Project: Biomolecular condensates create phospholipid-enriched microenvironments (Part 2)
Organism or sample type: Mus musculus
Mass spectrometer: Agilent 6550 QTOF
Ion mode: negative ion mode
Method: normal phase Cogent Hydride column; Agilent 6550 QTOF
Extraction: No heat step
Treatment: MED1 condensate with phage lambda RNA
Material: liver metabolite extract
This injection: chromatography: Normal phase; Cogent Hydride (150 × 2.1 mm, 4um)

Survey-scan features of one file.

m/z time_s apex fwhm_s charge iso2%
603.254 85 1.5e4 4 - -
393.175 86 2.9e4 5 - -
397.332 86 2.6e4 4 - -
391.255 86 2.1e4 4 - -
324.000 86 2.0e4 5 - -
370.996 86 1.7e4 37 - -
439.008 86 1.3e4 18 - -
369.301 87 4.0e4 6 - -
157.124 87 3.9e4 5 - -
389.246 87 2.7e4 4 - -
270.208 87 2.1e4 8 - -
367.244 87 1.9e4 4 - -
442.212 87 1.8e4 4 - -
520.020 87 1.7e4 18 - -
533.234 87 1.6e4 4 - -
506.015 87 1.3e4 8 - -
309.171 88 4.3e4 5 - -
535.246 88 4.1e4 9 1 39
341.270 88 3.4e4 7 - -
355.285 88 3.3e4 5 - -
327.254 88 3.3e4 7 - -
432.322 88 1.6e4 5 - -
527.318 88 1.5e4 21 - -
451.291 88 1.4e4 5 - -
313.239 89 4.1e4 7 - -
545.186 89 3.8e4 5 - -
253.051 89 2.6e4 5 - -
121.030 89 2.3e4 5 - -
280.990 89 1.8e4 11 - -
307.003 89 1.7e4 35 - -
515.014 89 1.5e4 63 - -
375.003 89 1.4e4 30 - -
449.176 89 1.3e4 4 - -
273.003 89 1.3e4 10 - -
599.491 90 3.5e4 5 - -
269.140 90 3.1e4 4 - -
426.216 90 2.9e4 7 - -
285.207 90 2.7e4 6 - -
433.284 90 2.3e4 4 - -
212.985 90 2.0e4 14 - -
299.223 90 1.9e4 5 - -
509.006 90 1.7e4 39 - -
402.010 90 1.2e4 19 - -
821.031 90 1.0e4 6 - -
566.017 90 1.0e4 6 - -
424.301 91 2.4e4 11 - -
218.965 91 2.2e4 34 - -
437.288 91 2.0e4 13 - -
271.192 91 1.8e4 4 - -
257.176 91 1.3e4 4 - -
393.008 91 1.3e4 22 - -
526.020 91 1.1e4 12 - -
554.274 92 2.4e4 4 - -
394.995 92 1.5e4 6 - -
318.998 92 1.4e4 8 - -
627.582 92 1.4e4 11 - -
365.011 92 1.3e4 10 - -
284.015 92 1.2e4 7 - -
297.002 92 1.2e4 5 - -
154.997 92 1.1e4 12 - -
350.012 92 1.1e4 12 - -
437.138 93 3.3e4 6 - -
375.983 93 2.2e4 24 - -
353.004 93 2.0e4 28 - -
449.279 93 2.0e4 9 - -
303.002 93 1.8e4 14 - -
235.999 93 1.7e4 11 - -
329.233 93 1.4e4 5 - -
416.088 93 1.2e4 10 - -
363.006 93 1.2e4 24 - -
270.999 93 1.2e4 9 - -
286.000 93 1.2e4 5 - -
320.004 93 1.2e4 8 - -
301.002 93 1.1e4 9 - -
279.015 93 1.1e4 10 - -
498.019 93 1.1e4 12 - -
130.944 94 3.7e4 13 - -
92.928 94 2.9e4 22 - -
399.180 94 2.7e4 8 - -
593.130 94 2.7e4 4 - -
403.066 94 1.9e4 7 - -
755.606 94 1.8e4 5 - -
173.057 94 1.5e4 10 - -
613.568 94 1.4e4 13 - -
306.032 94 1.3e4 11 - -
100.961 94 1.1e4 7 - -
508.031 94 1.1e4 7 - -
383.090 95 2.7e4 4 - -
94.925 95 2.1e4 21 - -
438.282 95 2.0e4 13 - -
771.601 95 1.8e4 5 - -
787.595 95 1.7e4 5 - -
773.611 95 1.4e4 4 - -
247.093 95 1.4e4 9 - -
353.138 95 1.4e4 6 - -
263.003 95 1.3e4 6 - -
455.210 95 1.3e4 5 - -
655.614 95 1.2e4 11 - -
459.222 95 1.1e4 5 - -
434.269 96 3.4e4 9 1 -
